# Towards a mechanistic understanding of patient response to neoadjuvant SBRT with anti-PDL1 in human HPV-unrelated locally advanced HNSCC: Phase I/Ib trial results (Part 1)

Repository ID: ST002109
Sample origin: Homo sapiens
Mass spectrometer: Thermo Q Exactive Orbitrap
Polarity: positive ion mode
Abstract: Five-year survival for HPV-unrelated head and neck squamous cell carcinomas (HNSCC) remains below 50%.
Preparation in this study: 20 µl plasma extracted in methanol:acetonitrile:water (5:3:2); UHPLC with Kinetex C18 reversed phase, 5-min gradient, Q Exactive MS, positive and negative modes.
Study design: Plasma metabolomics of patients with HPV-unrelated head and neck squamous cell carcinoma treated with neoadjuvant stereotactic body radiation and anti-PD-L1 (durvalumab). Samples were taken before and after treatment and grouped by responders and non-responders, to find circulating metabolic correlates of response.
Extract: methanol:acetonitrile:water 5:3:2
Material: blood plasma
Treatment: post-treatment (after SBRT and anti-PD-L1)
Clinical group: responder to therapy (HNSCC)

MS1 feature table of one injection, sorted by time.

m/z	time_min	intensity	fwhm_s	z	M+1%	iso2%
169.046	4.11	5.4e4	28	-	-	-
132.066	4.11	3.3e4	2	-	-	-
104.031	4.12	5.2e4	2	-	-	-
198.010	4.12	4.4e4	4	-	-	-
125.972	4.12	4.2e4	14	-	-	-
153.998	4.12	3.4e4	3	-	-	-
125.038	4.12	3.2e4	2	-	-	-
94.066	4.12	2.9e4	2	-	-	-
161.050	4.15	7.2e4	30	-	-	-
177.087	4.15	4.8e4	8	-	-	-
163.046	4.15	3.9e4	15	-	-	-
80.025	4.15	3.4e4	4	-	-	-
87.100	4.15	3.1e4	2	-	-	-
129.055	4.16	1.7e5	24	-	-	-
183.102	4.16	3.3e4	4	-	-	-
140.070	4.18	7.7e4	3	-	-	-
539.145	4.18	3.2e4	17	-	-	-
521.136	4.18	3.1e4	4	-	-	-
73.029	4.18	2.7e4	2	-	-	-
198.992	4.19	2.9e4	3	-	-	-
181.072	4.20	3.0e4	3	-	-	-
115.095	4.20	3.0e4	5	-	-	-
142.961	4.20	2.8e4	9	-	-	-
297.242	4.20	2.8e4	3	-	-	-
129.979	4.21	2.4e4	2	-	-	-
167.081	4.22	2.8e4	3	-	-	-
188.128	4.22	2.8e4	4	-	-	-
185.989	4.23	3.6e4	7	-	-	-
165.091	4.23	3.2e4	2	-	-	-
88.113	4.23	3.1e4	8	-	-	-
90.977	4.25	3.3e4	4	-	-	-
247.096	4.25	2.9e4	8	-	-	-
94.547	4.25	2.8e4	3	-	-	-
129.055	4.25	1.5e5	5	-	-	-
185.023	4.25	1.2e5	30	-	-	-
100.113	4.25	4.3e4	9	-	-	-
112.067	4.25	3.7e4	7	-	-	-
176.030	4.25	3.6e4	2	-	-	-
113.108	4.25	3.6e4	11	-	-	-
168.102	4.25	3.4e4	2	-	-	-
